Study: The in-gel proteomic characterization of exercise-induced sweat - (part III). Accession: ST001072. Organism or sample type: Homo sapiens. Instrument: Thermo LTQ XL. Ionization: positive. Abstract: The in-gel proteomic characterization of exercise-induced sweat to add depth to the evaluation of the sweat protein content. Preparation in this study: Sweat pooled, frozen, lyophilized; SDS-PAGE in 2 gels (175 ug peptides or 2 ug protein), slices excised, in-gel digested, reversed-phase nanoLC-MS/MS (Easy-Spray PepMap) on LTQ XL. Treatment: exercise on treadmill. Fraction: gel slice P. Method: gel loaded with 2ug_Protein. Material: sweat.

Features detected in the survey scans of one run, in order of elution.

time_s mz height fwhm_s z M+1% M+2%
3141 363.015 6.0e3 70 - - -
3141 963.856 4.2e3 79 - - -
3141 769.058 4.0e3 119 - - -
3141 964.461 3.5e3 70 - - -
3148 858.866 6.7e3 85 - - -
3148 684.124 5.6e3 55 - - -
3148 890.811 5.3e3 71 - - -
3148 715.059 4.2e3 71 - - -
3156 880.028 1.8e4 46 - - -
3156 857.566 1.8e4 46 - - -
3156 483.351 1.3e4 71 1 31 -
3156 792.325 1.1e4 55 - - -
3156 755.139 5.7e3 86 - - -
3156 500.378 5.2e3 46 - - -
3156 883.869 4.9e3 161 - - -
3163 820.447 4.0e3 40 - - -
3163 372.099 3.6e3 395 - - -
3163 563.072 3.4e3 32 - - -
3172 781.153 6.7e3 134 - - -
3172 746.406 5.7e3 93 - - -
3172 1057.451 5.2e3 112 - - -
3172 478.989 4.5e3 47 - - -
3172 486.983 4.0e3 57 - - -
3172 755.231 3.5e3 48 - - -
3180 357.066 1.1e4 736 - - -
3180 1224.951 4.8e3 175 - - -
3180 1072.207 4.0e3 81 - - -
3180 684.203 3.8e3 48 - - -
3180 434.881 3.4e3 172 - - -
3188 445.119 1.7e4 753 - - -
3188 830.354 5.6e3 49 - - -
3188 1004.168 3.6e3 114 - - -
3196 857.367 1.5e4 49 - - -
3196 704.971 9.5e3 32 - - -
3196 954.628 3.2e3 57 - - -
3204 909.715 7.3e3 122 - - -
3204 859.067 6.7e3 89 - - -
3204 489.054 6.2e3 677 - - -
3204 792.427 5.5e3 49 - - -
3204 990.410 4.6e3 64 - - -
3204 793.626 3.9e3 65 - - -
3212 360.027 1.0e4 709 - - -
3212 858.966 6.9e3 65 - - -
3212 503.317 3.0e3 49 - - -
3220 431.084 8.9e3 684 - - -
3220 879.918 8.4e3 24 - - -
3220 769.331 8.2e3 49 - - -
3220 682.456 7.1e3 72 - - -
3220 894.966 4.3e3 49 - - -
3220 685.126 3.8e3 81 - - -
3220 840.729 2.9e3 65 - - -
3220 705.471 2.6e3 49 - - -
3220 372.318 2.3e3 212 - - -
3228 830.522 3.6e4 24 1 45 -
3228 954.184 6.1e3 96 - - -
3228 1023.931 6.0e3 74 - - -
3228 769.240 5.6e3 82 - - -
3228 939.958 5.1e3 153 - - -
3228 846.262 5.1e3 82 - - -
3228 847.764 4.5e3 72 - - -
3228 1037.565 4.0e3 82 - - -
3228 747.317 2.1e3 41 - - -
3236 371.100 1.3e4 736 - - -
3236 820.544 6.0e3 23 - - -
3236 880.362 4.9e3 64 - - -
3236 954.518 4.8e3 149 - - -
3236 1025.554 3.0e3 56 - - -
3236 579.122 2.4e3 73 - - -
3244 769.790 6.4e3 101 - - -
3244 713.945 2.7e3 72 - - -
3244 747.408 2.6e3 74 - - -
3251 1071.330 6.9e3 101 - - -
3251 1169.635 4.6e3 95 - - -
3251 830.453 4.4e3 95 - - -
3251 413.265 3.2e3 49 - - -
3259 1224.521 6.3e3 177 - - -
3259 430.887 6.1e3 609 - - -
3259 1071.205 4.8e3 65 - - -
3259 651.052 3.2e3 59 - - -
3259 817.565 2.8e3 69 - - -
3259 352.237 2.8e3 90 - - -
3263 456.139 1.2e4 26 - - -
3263 446.145 9.8e3 38 - - -
3263 746.041 9.6e3 43 - - -
3263 819.446 9.1e3 54 - - -
3263 504.106 8.5e3 547 - - -
3263 910.272 8.0e3 82 - - -
3263 989.782 8.0e3 235 - - -
3263 582.120 7.3e3 38 - - -
3263 434.158 7.0e3 26 - - -
3263 820.846 6.1e3 137 - - -
3263 739.343 5.4e3 35 - - -
3263 532.118 4.1e3 26 - - -
3263 782.245 4.1e3 62 - - -
3263 859.464 3.2e3 41 - - -
3263 506.100 2.6e3 65 - - -
3269 915.694 7.5e4 23 - - -
3269 915.444 6.2e4 23 2 102 -
3269 915.193 4.1e4 23 1 76 -
3269 819.345 1.4e4 41 - - -
3269 1071.458 1.1e4 50 - - -
3269 397.207 9.0e3 26 - - -
3269 519.137 6.3e3 457 - - -
3269 1025.681 5.5e3 75 - - -
3269 1073.458 5.5e3 57 - - -
3269 720.391 4.0e3 46 - - -
3269 684.123 3.9e3 49 - - -
3277 803.435 6.0e3 120 - - -
3277 880.474 4.9e3 66 - - -
3277 714.639 4.7e3 61 - - -
3277 396.106 2.6e3 52 - - -
3286 390.203 6.5e3 36 - - -
3286 783.422 5.2e3 63 - - -
3286 990.282 4.9e3 120 - - -
3286 374.146 3.3e3 67 - - -
3286 720.207 2.7e3 76 - - -
3294 779.516 1.7e4 44 - - -
3294 909.828 1.2e4 28 - - -
3294 1131.323 6.2e3 267 - - -
3297 952.406 8.7e3 106 - - -
3297 990.158 7.9e3 106 - - -
3297 779.424 7.8e3 87 - - -
3297 991.783 7.2e3 93 - - -
3297 1023.432 6.6e3 91 - - -
3297 755.140 6.5e3 89 - - -
3297 1057.328 5.0e3 130 - - -
3297 1131.036 4.7e3 146 - - -
3297 911.605 4.7e3 121 - - -
3297 1169.778 4.3e3 37 - - -
3297 1037.813 3.8e3 57 - - -
3297 883.250 1.8e3 54 - - -
3305 779.698 1.4e4 87 - - -
3305 769.417 1.2e4 81 - - -
3305 746.224 8.1e3 87 - - -
3305 1072.083 7.8e3 187 - - -
3305 859.066 7.5e3 57 - - -
3305 361.025 7.3e3 324 - - -
3305 746.405 7.2e3 90 - - -
3305 894.463 3.8e3 232 2 83 -
3305 440.267 2.7e3 43 - - -
3313 371.315 1.1e4 750 - - -
3313 820.745 6.4e3 108 - - -
3313 755.050 5.5e3 81 - - -
3313 769.058 5.5e3 68 - - -
3313 428.890 3.4e3 316 - - -
3313 593.157 2.9e3 76 - - -
3313 358.065 2.7e3 133 - - -
3321 705.304 6.5e3 115 - - -
3321 880.252 6.0e3 55 - - -
3321 744.405 5.8e3 178 - - -
3321 373.080 5.5e3 373 - - -
3321 782.607 3.7e3 37 - - -
3326 817.440 4.9e3 76 - - -
3326 939.957 3.4e3 134 - - -
3326 884.369 2.7e3 49 - - -
3331 705.389 6.9e3 63 - - -
3331 682.539 5.6e3 49 3 145 -
3331 858.966 4.3e3 84 - - -
3331 352.238 3.2e3 133 - - -
3340 880.363 7.0e3 36 - - -
3340 845.862 5.2e3 31 - - -
3340 846.063 4.1e3 212 - - -
3340 768.968 3.0e3 64 - - -
3349 792.127 8.6e3 136 - - -
3349 857.266 6.7e3 113 - - -
3349 746.314 6.6e3 82 - - -
3349 781.060 5.4e3 179 - - -
3349 373.097 1.9e3 71 - - -
3357 705.221 8.3e3 93 - - -
3357 911.828 5.2e3 122 - - -
3357 475.156 4.7e3 36 - - -
3357 683.039 4.6e3 46 - - -
3362 1004.167 4.5e3 106 - - -
3362 860.767 3.4e3 84 - - -
3362 490.054 2.4e3 92 - - -
3370 746.133 8.6e3 105 - - -
3370 820.545 5.4e3 123 - - -
3370 1169.633 4.9e3 85 - - -
3370 859.067 4.7e3 37 - - -
3370 714.891 4.3e3 122 - - -
3377 744.860 1.5e4 35 - - -
3377 1071.707 1.3e4 82 - - -
3377 1004.295 5.0e3 73 - - -
3377 542.971 2.0e3 67 - - -
3384 745.134 7.9e3 45 - - -
3384 930.316 4.5e3 59 - - -
3384 820.945 3.5e3 53 - - -
3392 769.330 5.8e3 121 - - -
3392 954.405 3.9e3 106 - - -
3392 1147.047 3.4e3 65 - - -
3399 952.852 1.3e4 52 - - -
3399 577.125 7.4e3 677 - - -
3399 780.970 3.6e3 45 - - -
3407 558.420 4.0e4 54 1 28 8
3407 857.766 9.9e3 99 - - -
3407 880.252 7.4e3 78 - - -
3407 579.349 5.0e3 54 - - -
3407 803.434 4.3e3 55 - - -
3407 793.828 3.9e3 62 - - -
3407 407.299 3.8e3 47 - - -
3414 744.860 1.3e4 39 - - -
3414 819.445 8.0e3 54 - - -
3414 847.761 7.0e3 46 - - -
3414 607.400 6.5e3 54 - - -
3414 1131.467 4.2e3 86 - - -
3414 714.975 3.3e3 47 - - -
3414 1025.553 3.2e3 45 - - -
3414 577.354 2.7e3 63 - - -
3414 1208.233 2.6e3 73 - - -
3414 714.169 2.5e3 69 - - -
3414 394.299 2.1e3 71 - - -
3414 651.051 2.1e3 55 - - -
3414 405.916 2.1e3 82 - - -
3419 1224.806 6.2e3 85 - - -
3419 953.076 5.9e3 71 - - -
3419 483.932 5.0e3 63 - - -
3419 1131.037 4.5e3 40 - - -
3419 845.960 3.9e3 47 - - -
3419 585.419 3.7e3 54 - - -
3422 745.042 6.8e3 33 - - -
3422 792.026 5.9e3 62 - - -
3422 857.169 4.2e3 63 - - -
3422 682.538 3.8e3 57 - - -
3422 424.896 3.7e3 71 - - -
3422 536.952 3.7e3 99 - - -
3422 990.158 3.6e3 52 - - -
3422 413.265 3.5e3 190 - - -
3422 990.282 3.4e3 70 - - -
3422 560.871 3.1e3 48 - - -
3422 432.083 2.8e3 136 - - -
3422 434.881 2.5e3 71 - - -
3422 651.143 1.7e3 78 - - -
3431 857.365 1.2e4 41 - - -
3431 909.716 9.4e3 20 - - -
3431 1131.178 6.9e3 55 - - -
3431 1023.929 6.2e3 48 - - -
3431 682.622 4.6e3 25 3 105 -
3431 927.818 3.0e3 63 - - -
3431 394.346 2.1e3 78 - - -
3470 915.695 1.5e4 32 - - -
3470 916.197 5.3e3 40 - - -
3478 561.359 3.0e4 40 1 23 -
3478 980.541 2.5e4 33 1 40 -
3478 440.266 2.0e4 40 - - -
3478 720.391 1.9e4 33 - - -
3478 1127.612 1.8e4 33 - - -
3478 833.475 1.7e4 33 - - -
3478 445.222 1.1e4 33 - - -
3478 467.203 1.0e4 25 - - -
3478 371.162 8.7e3 25 - - -
3478 883.370 8.5e3 48 2 101 -
3478 915.444 6.2e3 32 2 106 -
3478 894.360 4.1e3 40 - - -
3487 733.896 4.2e3 57 - - -
3495 473.143 1.5e4 35 - - -
3495 351.215 1.2e4 52 - - -
3495 353.229 1.2e4 31 - - -
3495 369.225 8.1e3 39 - - -
3495 395.242 6.3e3 46 - - -
3495 381.223 4.9e3 48 - - -
3495 558.289 3.9e3 75 - - -
3503 371.279 6.9e3 35 - - -
3516 367.268 7.4e4 35 1 17 15
3516 350.261 7.2e4 35 - - -
3516 523.382 6.8e4 43 1 34 -
3516 660.486 5.5e4 27 - - -
3516 702.505 4.0e4 29 - - -
3516 425.310 3.6e4 43 - - -
3516 581.424 3.3e4 43 1 41 -
3516 483.351 2.5e4 43 - - -
3516 689.242 7.8e3 43 - - -
3516 475.376 5.5e3 35 - - -
3523 437.192 7.6e4 29 - - -
3538 367.245 1.7e3 33 - - -
3546 779.512 8.9e3 33 - - -
3555 890.647 1.4e4 26 - - -
3555 752.513 2.6e3 26 - - -
3563 735.484 7.2e3 59 - - -
3563 503.317 1.5e3 43 - - -
3572 621.416 8.1e4 68 1 36 7
3572 563.374 1.6e4 59 1 34 5
3572 619.401 9.0e3 68 1 35 -
3572 677.442 8.3e3 76 - - -
3572 505.333 4.9e3 51 1 25 -
3572 561.359 3.1e3 51 1 31 -
3572 723.485 1.9e3 67 1 47 -
3572 447.291 1.2e3 75 - - -
3572 592.373 7.6e2 42 - - -
3572 487.322 6.9e2 34 - - -
3580 661.448 2.0e3 26 - - -
3580 533.327 1.1e3 51 - - -
3580 637.390 1.0e3 42 - - -
3580 409.292 5.5e2 59 - - -
3589 665.443 1.1e3 34 - - -
3605 352.339 4.8e4 41 1 23 3
3605 639.627 7.5e3 42 1 54 -
3605 398.240 6.3e3 67 - - -
3605 674.503 5.9e3 75 - - -
3605 441.296 3.4e3 41 - - -
3605 616.461 1.3e3 42 - - -
3614 440.266 3.2e4 41 1 19 -
3614 445.222 2.6e4 33 1 18 4
3614 381.279 2.4e4 41 1 19 -
3614 467.203 1.7e4 33 1 18 -
3614 371.162 1.4e4 33 1 19 -
3614 619.525 9.0e3 33 1 38 -
3614 579.533 8.5e3 33 1 33 -
3614 397.274 7.1e3 33 - - -
3614 423.240 6.0e3 41 - - -
3614 607.564 5.8e3 33 - - -
3614 614.570 5.3e3 33 1 49 -
3614 383.294 4.9e3 33 - - -
3614 357.146 4.1e3 33 - - -
3614 712.249 3.6e3 41 - - -
3614 607.173 3.2e3 41 - - -
3614 395.258 3.1e3 58 - - -
3614 643.586 3.1e3 33 1 41 -
3614 531.142 2.9e3 41 - - -
3614 647.557 2.8e3 33 - - -
3614 365.284 2.6e3 41 - - -
3614 355.266 2.4e3 33 - - -
3614 411.122 2.3e3 41 - - -
3614 664.462 2.2e3 41 - - -
3614 429.263 2.1e3 25 - - -
3614 419.314 1.9e3 33 - - -
3614 1146.326 1.7e3 41 1 99 -
3614 379.263 1.6e3 49 - - -
3614 1221.344 1.2e3 33 - - -
3614 475.377 1.2e3 41 - - -
3614 411.252 1.2e3 41 - - -
3614 637.503 1.1e3 50 - - -
3614 594.554 7.8e2 42 - - -
3622 371.100 3.0e4 33 1 20 17
3622 971.612 7.3e3 54 1 58 -
3622 620.435 2.4e3 33 - - -
3622 1074.307 1.8e3 33 - - -
3622 368.991 8.8e2 56 - - -
3630 1078.745 1.7e4 24 1 51 -
3630 730.384 2.3e3 40 - - -
3638 733.895 2.7e3 76 2 82 -
3638 523.113 7.4e2 33 - - -
3646 944.825 9.7e3 31 - - -
3646 945.158 5.0e3 50 - - -
3655 939.160 1.0e4 37 3 128 -
3655 883.870 6.6e3 65 2 59 -
3655 463.170 1.4e3 50 - - -
3661 440.154 1.6e3 53 - - -
3668 704.872 3.7e3 44 - - -
3668 1116.178 3.6e3 47 - - -
3668 1115.980 3.5e3 37 - - -
3668 1112.776 3.3e3 29 - - -
3668 1116.377 2.8e3 22 - - -
3668 927.483 2.5e3 33 - - -
3668 382.044 1.4e3 44 - - -
3675 712.250 5.9e3 28 - - -
3675 969.947 5.8e3 37 - - -
3675 413.265 3.5e3 49 - - -
3675 430.200 1.5e3 49 - - -
3675 658.411 1.2e3 53 - - -
3680 1131.604 2.9e3 44 - - -
3683 859.367 4.5e3 24 - - -
3683 394.346 1.7e3 56 - - -
3687 393.297 9.3e3 90 1 27 -
3687 952.741 6.3e3 13 - - -
3687 909.827 6.2e3 19 - - -
3687 1428.776 5.3e3 39 - - -
3687 1224.951 4.6e3 61 - - -
3687 909.716 4.5e3 61 - - -
3687 1364.236 4.1e3 24 - - -
3687 705.141 2.2e3 39 - - -
3687 911.606 2.0e3 24 - - -
3687 964.331 1.7e3 28 - - -
3687 409.271 1.3e3 69 - - -
3690 744.860 6.7e3 59 - - -
3690 1025.555 5.0e3 72 - - -
3690 1225.095 4.3e3 56 - - -
3690 1226.949 2.4e3 24 - - -
3694 803.775 4.5e3 17 - - -
3694 745.133 4.3e3 53 - - -
3694 1224.378 4.0e3 67 - - -
3694 911.828 3.8e3 63 - - -
3694 964.733 3.6e3 21 - - -
3694 940.072 2.9e3 68 - - -
3694 1364.409 2.6e3 24 - - -
3696 819.546 3.0e3 52 - - -
3696 705.306 2.3e3 26 - - -
3698 818.845 4.2e3 33 - - -
3698 952.852 3.7e3 49 - - -
3698 746.405 3.2e3 24 - - -
3698 432.084 2.3e3 49 - - -
3698 768.968 2.2e3 32 - - -
3698 1171.776 2.1e3 61 - - -
3698 1428.950 1.9e3 39 - - -
3703 744.678 8.6e3 49 - - -
3703 818.945 6.1e3 40 2 63 -
3703 746.224 5.9e3 37 - - -
3703 745.950 5.0e3 44 - - -
3703 1224.809 4.6e3 70 - - -
3703 682.873 4.4e3 67 - - -
3703 779.879 4.0e3 61 - - -
